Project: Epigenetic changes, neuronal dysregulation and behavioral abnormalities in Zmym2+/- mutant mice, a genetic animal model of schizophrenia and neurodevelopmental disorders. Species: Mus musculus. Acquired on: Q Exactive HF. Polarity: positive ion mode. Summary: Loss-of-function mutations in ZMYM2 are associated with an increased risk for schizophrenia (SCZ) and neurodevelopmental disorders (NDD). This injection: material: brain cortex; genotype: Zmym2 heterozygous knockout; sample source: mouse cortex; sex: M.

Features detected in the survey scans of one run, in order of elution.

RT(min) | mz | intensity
5.24 | 196.170 | 1.2e6
5.24 | 114.067 | 8.9e5
5.24 | 216.086 | 7.4e5
5.24 | 141.001 | 4.3e5
5.25 | 100.076 | 2.6e6
5.25 | 125.071 | 2.6e6
5.25 | 307.044 | 2.3e6
5.25 | 124.087 | 1.9e6
5.25 | 144.982 | 1.4e6
5.25 | 263.074 | 3.8e5
5.25 | 298.114 | 2.9e5
5.25 | 139.050 | 5.5e5
5.26 | 175.002 | 9.2e5
5.26 | 148.061 | 4.5e5
5.26 | 385.274 | 3.2e5
5.27 | 146.980 | 6.4e5
5.27 | 141.001 | 3.8e5
5.27 | 257.074 | 2.7e5
5.27 | 300.202 | 3.1e6
5.27 | 100.076 | 2.4e6
5.27 | 283.175 | 1.4e6
5.28 | 138.049 | 1.6e6
5.29 | 138.049 | 1.6e6
5.29 | 138.043 | 4.2e5
5.29 | 86.060 | 2.9e5
5.29 | 522.598 | 3.2e5
5.30 | 123.056 | 1.1e6
5.30 | 159.028 | 3.0e6
5.30 | 125.071 | 2.7e6
5.30 | 158.027 | 8.4e5
5.30 | 301.205 | 4.4e5
5.30 | 79.021 | 2.6e5
5.30 | 223.988 | 2.5e5
5.30 | 291.070 | 3.2e6
5.30 | 196.170 | 1.1e6
5.30 | 114.067 | 8.0e5
5.30 | 118.065 | 5.2e5
5.30 | 295.066 | 2.9e5
5.31 | 125.071 | 2.6e6
5.31 | 330.300 | 9.5e5
5.31 | 175.002 | 9.0e5
5.31 | 494.566 | 7.0e5
5.31 | 148.061 | 5.4e5
5.31 | 139.050 | 4.9e5
5.31 | 138.043 | 3.6e5
5.31 | 213.114 | 2.8e5
5.31 | 308.047 | 2.7e5
5.32 | 144.982 | 1.7e6
5.32 | 152.057 | 1.4e6
5.32 | 146.980 | 8.1e5
5.33 | 138.049 | 1.1e6
5.34 | 196.170 | 1.1e6
5.34 | 100.076 | 2.4e6
5.34 | 125.071 | 2.3e6
5.34 | 144.982 | 1.8e6
5.34 | 124.087 | 1.7e6
5.34 | 306.081 | 1.2e6
5.34 | 123.056 | 1.1e6
5.34 | 466.535 | 4.5e5
5.34 | 136.062 | 4.0e5
5.34 | 141.001 | 3.8e5
5.34 | 574.162 | 3.5e5
5.34 | 130.050 | 3.2e5
5.35 | 252.109 | 5.0e5
5.35 | 165.114 | 2.9e5
5.35 | 148.061 | 6.2e5
5.35 | 140.107 | 4.7e5
5.36 | 552.181 | 3.1e5
5.36 | 125.071 | 2.2e6
5.36 | 148.061 | 5.3e5
5.37 | 159.028 | 1.1e6
5.37 | 285.096 | 3.9e5
5.37 | 230.140 | 2.5e5
5.38 | 147.077 | 3.5e5
5.39 | 114.067 | 7.6e5
5.39 | 244.264 | 7.2e5
5.39 | 272.151 | 6.5e5
5.39 | 589.173 | 5.3e5
5.39 | 231.135 | 5.3e5
5.39 | 186.222 | 5.1e5
5.39 | 286.274 | 3.8e5
5.39 | 550.629 | 2.7e5
5.39 | 306.081 | 1.6e6
5.39 | 567.191 | 1.3e6
5.39 | 322.055 | 1.1e6
5.39 | 384.115 | 8.9e5
5.39 | 158.027 | 7.7e5
5.39 | 138.049 | 5.4e5
5.39 | 153.054 | 4.0e5
5.39 | 358.331 | 3.3e5
5.40 | 196.170 | 1.1e6
5.40 | 140.107 | 4.5e5
5.41 | 153.060 | 1.4e6
5.41 | 144.982 | 1.5e6
5.41 | 496.509 | 8.9e5
5.41 | 71.023 | 3.7e5
5.41 | 71.024 | 2.9e5
5.41 | 290.297 | 2.8e5
5.41 | 285.096 | 6.8e5
5.42 | 196.170 | 9.8e5
5.42 | 204.087 | 3.3e5
5.42 | 86.283 | 2.5e5
5.43 | 158.027 | 7.4e5
5.43 | 468.478 | 6.3e5
5.44 | 146.980 | 5.6e5
5.45 | 86.283 | 8.8e5
5.45 | 86.394 | 4.5e5
5.45 | 86.059 | 3.0e5
5.46 | 196.170 | 6.7e5
5.46 | 125.071 | 4.6e5
5.46 | 86.284 | 4.2e5
5.46 | 772.527 | 3.9e5
5.47 | 86.283 | 6.9e5
5.48 | 751.546 | 2.2e6
5.48 | 780.590 | 2.2e6
5.48 | 779.577 | 7.3e5
5.48 | 144.982 | 7.1e5
5.48 | 762.542 | 4.7e5
5.49 | 83.616 | 2.5e5
5.49 | 83.168 | 7.0e5
5.49 | 83.169 | 4.8e5
5.49 | 83.280 | 3.3e5
5.50 | 196.170 | 4.6e5
5.50 | 88.060 | 6.2e5
5.51 | 790.538 | 2.8e6
5.51 | 124.087 | 4.5e5
5.51 | 85.393 | 3.2e5
5.51 | 88.061 | 6.6e5
5.51 | 88.171 | 3.2e5
5.51 | 83.169 | 3.0e5
5.53 | 766.537 | 3.2e6
5.53 | 796.585 | 1.3e6
5.53 | 85.393 | 6.8e5
5.53 | 85.394 | 4.2e5
5.53 | 85.505 | 3.2e5
5.55 | 196.170 | 5.4e5
5.55 | 728.559 | 2.1e6
5.55 | 84.945 | 4.6e5
5.56 | 124.087 | 6.3e5
5.56 | 730.575 | 8.0e5
5.56 | 84.946 | 4.1e5
5.57 | 144.982 | 9.5e5
5.57 | 738.507 | 2.9e5
5.57 | 125.071 | 4.6e5
5.57 | 771.571 | 2.5e5
5.58 | 726.544 | 1.1e6
5.58 | 754.575 | 7.7e5
5.58 | 700.527 | 5.3e5
5.58 | 114.066 | 4.3e5
5.59 | 100.076 | 1.4e6
5.59 | 196.170 | 7.4e5
5.59 | 152.057 | 7.2e5
5.59 | 146.980 | 5.5e5
5.60 | 137.046 | 3.3e6
5.60 | 746.570 | 2.1e6
5.60 | 742.539 | 9.8e5
5.60 | 244.079 | 4.5e5
5.60 | 204.087 | 4.3e5
5.60 | 198.186 | 1.3e6
5.60 | 123.056 | 1.1e6
5.60 | 268.104 | 5.3e5
5.61 | 100.076 | 1.6e6
5.61 | 125.071 | 8.4e5
5.61 | 196.170 | 7.3e5
5.61 | 674.511 | 3.3e5
5.62 | 716.522 | 1.1e6
5.62 | 146.980 | 6.4e5
5.63 | 146.980 | 7.4e5
5.64 | 144.982 | 1.7e6
5.64 | 114.066 | 6.2e5
5.65 | 140.107 | 3.1e5
5.65 | 344.228 | 9.3e5
5.65 | 704.559 | 6.1e5
5.66 | 100.076 | 1.9e6
5.66 | 124.087 | 1.2e6
5.66 | 123.056 | 4.4e5
5.66 | 690.506 | 3.8e5
5.66 | 125.071 | 1.1e6
5.67 | 788.543 | 2.5e5
5.67 | 124.087 | 1.2e6
5.67 | 158.027 | 6.0e5
5.67 | 137.059 | 3.6e5
5.68 | 196.170 | 9.1e5
5.69 | 360.362 | 8.4e5
5.69 | 358.331 | 3.4e5
5.69 | 242.284 | 7.0e5
5.69 | 100.076 | 2.1e6
5.69 | 137.065 | 8.8e5
5.69 | 118.065 | 3.5e5
5.70 | 216.086 | 5.0e5
5.70 | 140.107 | 3.9e5
5.70 | 124.087 | 1.3e6
5.71 | 144.982 | 1.9e6
5.71 | 196.170 | 9.4e5
5.72 | 123.056 | 5.4e5
5.72 | 114.066 | 6.1e5
5.72 | 138.049 | 2.7e5
5.74 | 125.071 | 1.0e6
5.74 | 114.067 | 6.1e5
5.75 | 198.185 | 1.8e6
